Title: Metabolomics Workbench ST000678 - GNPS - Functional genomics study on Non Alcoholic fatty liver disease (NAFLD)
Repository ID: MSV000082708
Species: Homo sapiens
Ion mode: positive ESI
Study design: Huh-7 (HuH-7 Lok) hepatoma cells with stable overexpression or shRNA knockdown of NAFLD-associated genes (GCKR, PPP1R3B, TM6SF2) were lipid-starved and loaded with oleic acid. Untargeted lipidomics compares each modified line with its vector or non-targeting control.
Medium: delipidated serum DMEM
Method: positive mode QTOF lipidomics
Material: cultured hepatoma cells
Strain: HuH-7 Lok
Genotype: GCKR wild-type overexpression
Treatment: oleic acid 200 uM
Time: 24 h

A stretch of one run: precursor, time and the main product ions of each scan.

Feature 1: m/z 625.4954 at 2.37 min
strong (>30%): 625.5040
medium (5-30%): 565.2759 59.0622
weak (<5%): 565.2541 543.1641 525.3765 347.2418 347.2234 185.0710 184.0672

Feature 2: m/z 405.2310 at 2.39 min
strong (>30%): 345.2105
medium (5-30%): 405.2344 346.2067

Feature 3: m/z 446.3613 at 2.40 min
strong (>30%): 446.3564 411.3259 383.3283 345.2072
medium (5-30%): 429.3370 405.3081 405.2260 365.3172 301.2233 191.1785 161.1280 145.1058
weak (<5%): 429.2690 203.1729

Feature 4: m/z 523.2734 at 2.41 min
strong (>30%): 523.2706
medium (5-30%): 403.2083 59.0630
weak (<5%): 505.4025 482.2954 463.3073 463.2287 463.1643 436.3662 403.1685 331.1463 301.1548 235.1517 211.0909

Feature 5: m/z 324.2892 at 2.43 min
strong (>30%): 324.2907 279.1598 205.0880 149.0227
medium (5-30%): 307.2620 307.1835 306.3082 306.2706 289.2579 289.1570 223.1093 195.1248
weak (<5%): 306.1960 305.8923

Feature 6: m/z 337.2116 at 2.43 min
strong (>30%): 337.2161 59.0631
medium (5-30%): 279.0925

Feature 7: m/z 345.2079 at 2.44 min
strong (>30%): 345.2103 328.0816
medium (5-30%): 328.2870 328.2707 328.2016 328.0012 327.3012 327.2138 285.1738 285.1605
weak (<5%): 309.2339 296.2265 262.9880 252.0505

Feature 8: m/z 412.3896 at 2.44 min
strong (>30%): 412.3924
medium (5-30%): 394.3656 376.3200 59.0628
weak (<5%): 395.3654 377.3243 352.2364 327.2220 311.2526 295.1805 197.1279 119.0898

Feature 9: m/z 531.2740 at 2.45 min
strong (>30%): 531.2715
medium (5-30%): 411.1817 410.3054 397.1976 133.0646 122.0711 119.0855
weak (<5%): 473.3047 307.1212 301.1331 279.1288 263.1260 235.1484 199.1185

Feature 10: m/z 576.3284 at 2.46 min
strong (>30%): 576.3251 531.2692
medium (5-30%): 558.3932 518.3907 411.1848 397.1884 321.2115 281.1670 280.1645 279.1595 206.0920 205.0924 149.0233 119.0848

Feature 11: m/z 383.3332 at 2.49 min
strong (>30%): 383.3304
medium (5-30%): 323.2180 301.1413
weak (<5%): 365.3229 342.1866 324.2019 323.1572 322.2158 321.2090 301.2126 301.1622 249.1479 247.2416 59.0646

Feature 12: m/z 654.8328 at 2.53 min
strong (>30%): 638.3093 637.3046 581.2421
medium (5-30%): 582.2458 525.1805 393.0858 337.0236
weak (<5%): 654.8297 526.1827 469.1168

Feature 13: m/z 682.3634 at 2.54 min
strong (>30%): 682.3625
medium (5-30%): 637.3023 581.2377
weak (<5%): 525.1767

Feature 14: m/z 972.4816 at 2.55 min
strong (>30%): 654.3312 637.3043
medium (5-30%): 972.4802 638.3113 581.2412
weak (<5%): 655.3351 525.1803

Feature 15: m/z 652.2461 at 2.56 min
strong (>30%): 637.2997 635.2939
medium (5-30%): 643.3183 579.2390 184.0754
weak (<5%): 635.2383 579.2080 322.2256

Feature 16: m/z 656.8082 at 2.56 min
strong (>30%): 639.3107 637.3054 583.2474
medium (5-30%): 656.8080 654.3307 640.3148 582.2438 581.2413 527.1828 525.1818
weak (<5%): 638.3066 584.2569 526.1868

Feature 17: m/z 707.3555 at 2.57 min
strong (>30%): 707.3589
medium (5-30%): 659.2881 184.0721 71.0625
weak (<5%): 689.4933 659.2668 654.3236 637.3322 637.3036 581.2437 185.0732

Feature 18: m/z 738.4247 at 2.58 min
strong (>30%): 738.4185 637.3058
medium (5-30%): 581.2420 102.1282
weak (<5%): 525.1743 102.0910 101.1081

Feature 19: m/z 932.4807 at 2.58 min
strong (>30%): 654.3314 637.3055
medium (5-30%): 932.4869 581.2394

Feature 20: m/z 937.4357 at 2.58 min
strong (>30%): 937.4382 659.2852 301.1404
medium (5-30%): 638.3133 637.3071
weak (<5%): 655.3334 583.3851

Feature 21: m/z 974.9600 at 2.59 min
strong (>30%): 974.9606 659.2865 637.3049
medium (5-30%): 660.2905 654.3305 639.3051 638.3098 581.2422
weak (<5%): 966.4440 655.3344 640.3172

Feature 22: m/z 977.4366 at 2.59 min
strong (>30%): 977.4383 659.2861
medium (5-30%): 660.2921

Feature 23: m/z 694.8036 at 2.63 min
strong (>30%): 694.8019 686.2902 656.2788 637.3053 581.2432 579.5355 59.0628
medium (5-30%): 693.1414 525.1782

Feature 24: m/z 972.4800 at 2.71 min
strong (>30%): 654.3304 637.3047
medium (5-30%): 972.4777 638.3086 581.2427

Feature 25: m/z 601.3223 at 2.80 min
strong (>30%): 601.3243
medium (5-30%): 366.1934 71.0614
weak (<5%): 584.4573 584.4266 566.3933 528.3087 472.2436 472.2302 471.2420 471.2191 416.2577 219.1716 133.0830

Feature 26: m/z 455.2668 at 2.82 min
strong (>30%): 455.2683 321.2103
medium (5-30%): 414.2729 395.2464

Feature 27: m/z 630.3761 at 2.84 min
strong (>30%): 630.3803 531.2733
medium (5-30%): 119.0850 100.1133
weak (<5%): 628.3561 595.4165 568.2159 397.2197 397.1952 307.1175 263.1247

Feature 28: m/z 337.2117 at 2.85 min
strong (>30%): 337.2128 59.0629
weak (<5%): 279.0890

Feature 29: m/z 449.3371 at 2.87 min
strong (>30%): 449.3328 59.0627
medium (5-30%): 408.2455 348.2359
weak (<5%): 380.2883 363.3063 347.2284 307.0453

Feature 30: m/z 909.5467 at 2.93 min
strong (>30%): 553.2542
medium (5-30%): 909.5474
